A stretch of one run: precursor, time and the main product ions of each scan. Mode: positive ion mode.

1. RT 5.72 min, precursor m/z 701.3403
184.072 100
369.337 6
369.363 2
559.471 6
560.477 98

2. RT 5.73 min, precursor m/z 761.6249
184.073 25
185.075 1
313.272 1
340.287 1
575.499 3
576.508 28
620.526 1
621.488 9
703.575 100
718.539 1

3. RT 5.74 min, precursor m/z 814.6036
184.073 12
625.516 1
629.545 5
755.471 1
756.554 100
814.602 34

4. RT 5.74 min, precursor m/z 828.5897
184.072 78
327.287 5
339.290 100
375.288 69
504.344 7
522.348 14
645.487 11
768.480 6
770.560 20
775.532 6
793.542 14
810.601 65
811.539 27
811.567 14

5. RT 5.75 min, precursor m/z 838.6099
184.072 11
653.545 4
780.554 100
838.605 26

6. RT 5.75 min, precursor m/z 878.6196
313.273 6
601.519 100
861.550 15

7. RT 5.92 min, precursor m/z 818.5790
184.073 16
339.289 11
365.304 11
629.551 1
783.561 1
801.564 5
818.570 100

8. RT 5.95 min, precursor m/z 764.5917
184.073 20
337.275 8
577.522 2
578.526 2
579.529 13
623.505 100
706.540 58

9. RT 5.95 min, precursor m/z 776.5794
184.074 18
577.516 1
591.532 1
635.503 6
718.537 16
774.082 1
776.581 100

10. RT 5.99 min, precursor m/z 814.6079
184.073 12
627.535 3
628.539 4
629.542 22
673.518 1
756.555 100

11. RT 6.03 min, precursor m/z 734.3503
86.097 2
124.999 4
184.073 100
185.076 41
186.077 19
732.215 5

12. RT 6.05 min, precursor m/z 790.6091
184.073 14
369.352 3
404.389 1
605.541 1
649.513 4
732.555 100
790.607 19

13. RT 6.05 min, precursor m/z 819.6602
184.072 15
339.288 1
340.287 1
340.302 1
366.310 1
732.556 100
734.573 1
761.577 3
802.568 3
819.655 4

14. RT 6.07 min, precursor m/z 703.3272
125.001 2
184.073 100
561.487 5
562.492 44
685.568 4

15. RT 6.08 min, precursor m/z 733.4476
86.098 4
125.000 10
166.063 2
184.073 100
184.856 2
184.963 5
185.076 41
477.319 2
479.334 1
495.328 2
496.339 2
497.344 4
550.490 3
731.219 15

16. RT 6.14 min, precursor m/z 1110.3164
184.072 13
696.490 7
720.570 12
721.553 2
732.533 32
732.561 6
732.579 4
733.552 74
734.565 29
754.524 26
754.549 23
755.528 29
755.553 24
756.523 12
856.581 5
1110.317 100

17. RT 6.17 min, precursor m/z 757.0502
86.097 2
124.998 2
146.981 2
184.074 100
185.077 5
505.348 2
571.467 4
573.487 1
576.490 1
597.482 1
599.492 1
695.462 2
696.438 1
696.468 2
697.454 1
697.487 2
721.488 2
722.477 3
722.497 4
732.526 6
732.568 15
733.556 22
754.531 25
754.604 1
755.151 1
755.522 7
755.547 12
757.049 18

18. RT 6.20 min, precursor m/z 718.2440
86.098 1
125.002 2
184.074 100
185.076 17
538.517 8
556.533 12
577.510 2
700.584 4

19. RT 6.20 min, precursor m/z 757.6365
125.000 2
184.073 100
185.078 4

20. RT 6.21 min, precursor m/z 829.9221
86.091 2
184.073 100
185.077 21
628.511 3
628.543 5
629.564 1
630.558 10
647.478 4
746.543 16
746.578 53
746.615 15
759.599 2
771.470 11
771.522 13
771.551 5
771.578 11
808.557 9
809.562 13
811.600 43
811.677 8
812.625 3

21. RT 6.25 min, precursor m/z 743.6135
184.072 31
311.257 1
312.263 3
313.265 2
340.291 1
341.295 1
560.478 1
600.508 19
601.509 16
602.514 100
684.456 1
725.580 1

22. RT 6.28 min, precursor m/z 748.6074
125.000 4
184.073 100
185.076 43
186.078 18
623.506 2
746.187 5

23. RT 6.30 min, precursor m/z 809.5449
86.098 3
125.000 8
184.073 100
185.076 39
523.355 3
807.005 15

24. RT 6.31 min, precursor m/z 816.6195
184.073 12
629.552 5
630.557 6
631.558 37
674.529 1
675.527 17
758.572 100
809.586 1

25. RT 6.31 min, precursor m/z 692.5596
184.074 14
313.272 2
314.282 2
549.487 8
550.492 13
551.495 100
577.516 4

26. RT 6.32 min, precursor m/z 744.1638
125.000 3
170.057 2
184.073 100
185.080 8
187.135 2
241.252 2
308.298 2
311.255 7
313.283 12
314.277 9
315.284 4
316.281 4
339.290 2
547.463 5
549.495 10
575.474 5
575.506 17
599.504 29
600.509 15
601.512 56
602.516 85
603.514 86
603.564 2
603.582 2
740.527 5

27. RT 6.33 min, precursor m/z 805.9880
124.999 1
146.984 1
184.073 40
185.078 3
339.287 2
601.518 5
617.549 2
623.500 12
649.518 17
650.520 11
651.521 4
746.564 10
747.462 2
747.497 12
747.574 100
747.649 1
748.539 2
748.569 2
758.564 1
760.567 1
784.583 8
785.573 5
785.594 2
785.633 2
786.538 2
786.608 2

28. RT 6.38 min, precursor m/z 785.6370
86.098 3
125.001 9
184.074 100
185.076 41
602.523 2
783.086 14

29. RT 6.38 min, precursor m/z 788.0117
124.999 5
184.073 100
185.077 39
186.079 27
187.078 3
603.531 11
785.589 6

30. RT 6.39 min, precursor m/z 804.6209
184.073 17
576.509 1
619.568 1
621.485 1
649.519 15
746.571 100
804.610 85

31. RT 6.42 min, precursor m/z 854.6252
184.072 13
625.517 3
626.522 12
669.586 1
766.532 2
767.547 15
772.599 2
794.063 1
796.584 100
854.636 38

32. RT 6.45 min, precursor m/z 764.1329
184.069 4
185.072 2
214.083 2
337.280 1
340.277 1
363.305 1
552.498 1
578.524 1
579.537 70
601.533 4
623.503 100
623.576 1
625.520 5
734.584 2

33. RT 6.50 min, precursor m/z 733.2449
125.001 2
184.074 100
185.077 25
186.078 7
715.601 2
731.278 2

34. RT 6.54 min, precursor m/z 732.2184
124.999 2
184.073 100
185.076 10
590.518 1
591.527 3
714.596 3

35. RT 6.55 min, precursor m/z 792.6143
184.073 13
365.303 1
605.552 2
606.555 3
607.557 15
650.525 1
651.535 100
734.570 20

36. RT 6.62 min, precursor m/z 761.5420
86.097 5
125.000 12
166.063 2
184.072 100
184.857 8
184.963 6
185.075 42
479.332 2
496.341 3
497.345 5
505.347 3
523.357 3
578.523 4
759.162 26

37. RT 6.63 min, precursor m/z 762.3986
86.098 3
125.000 8
184.073 100
185.076 52
186.077 30
497.342 2
498.349 2
760.161 11

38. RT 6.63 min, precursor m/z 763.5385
125.000 3
184.073 100
185.076 52
186.078 39
187.079 6
761.156 7

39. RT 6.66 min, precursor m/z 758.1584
125.001 2
184.074 100
185.075 5
615.532 3
616.532 6
617.534 7
756.154 2

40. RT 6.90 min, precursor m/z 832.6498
184.074 13
603.536 1
604.540 7
745.553 5
773.507 1
774.599 100
832.650 33

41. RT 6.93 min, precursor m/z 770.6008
339.290 2
340.293 3
341.305 6
342.309 6
343.313 4
627.535 14
628.539 22
629.541 100

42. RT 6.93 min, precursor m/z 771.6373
184.074 5
340.292 1
341.304 4
342.308 4
343.313 4
344.315 1
627.534 2
628.540 23
629.543 22
630.547 100

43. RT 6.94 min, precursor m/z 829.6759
125.000 1
184.072 19
465.353 1
465.362 1
603.529 2
604.545 4
604.565 2
605.543 12
629.527 1
644.553 1
644.587 2
651.545 1
746.596 1
770.522 1
770.573 1
811.649 2
829.673 100

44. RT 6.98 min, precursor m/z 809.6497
125.000 1
184.073 28
185.077 1
626.517 1
627.531 1
654.561 1
667.559 1
668.556 2
750.518 2
791.639 1
800.624 1
809.652 100

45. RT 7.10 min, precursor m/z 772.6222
184.073 5
629.551 11
630.555 18
631.558 100

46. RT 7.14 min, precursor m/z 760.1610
125.000 2
184.074 100
185.077 7
617.554 3
618.550 17
619.559 25
742.634 2

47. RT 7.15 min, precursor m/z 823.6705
184.072 43
185.079 2
394.336 3
394.352 2
395.342 5
528.347 4
651.535 12
654.570 3
680.579 19
681.567 5
681.587 8
682.576 100
764.524 2
765.621 4
775.523 11
788.617 19
789.635 3
812.617 61
813.620 7

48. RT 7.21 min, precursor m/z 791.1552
86.098 2
125.000 4
184.073 100
185.076 33
186.078 17
187.081 1
788.103 2
789.106 2

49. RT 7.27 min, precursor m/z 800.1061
124.999 2
184.073 100
185.077 3
313.274 7
339.290 53
365.307 4
367.323 3
601.577 3
603.537 56
605.550 2
616.515 2
619.581 2
621.550 16
627.523 2
628.539 3
629.548 2
630.545 4
656.575 6
657.579 6
658.574 26
659.582 8
751.531 4
752.532 2
781.650 7
782.637 3
788.617 37
789.624 36
800.105 13

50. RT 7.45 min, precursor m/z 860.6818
184.073 10
632.572 3
719.592 2
773.593 2
801.550 1
802.634 100
860.678 37

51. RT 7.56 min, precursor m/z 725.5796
59.061 1
440.204 2
496.273 6
497.273 8
552.333 8
553.339 10
607.386 2
608.402 7
609.396 17
663.457 2
664.456 13
665.458 100
666.460 1
685.436 1
725.583 12

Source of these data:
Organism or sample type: Homo sapiens
Medium: delipidated serum DMEM
Strain: HuH-7_Lok
Dose: 200 µM oleate for 24 h
Genotype: PNPLA3 knockdown (shRNA)
Treatment: BSA-oleate
Material: HuH-7_Lok liver cell line cells
Data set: Metabolomics Workbench ST000679 - GNPS - Functional genomics study on Non Alcoholic fatty liver disease (NAFLD) - part II
Keywords: Metabolomics Workbench, ST000679, MS analysis
Accession: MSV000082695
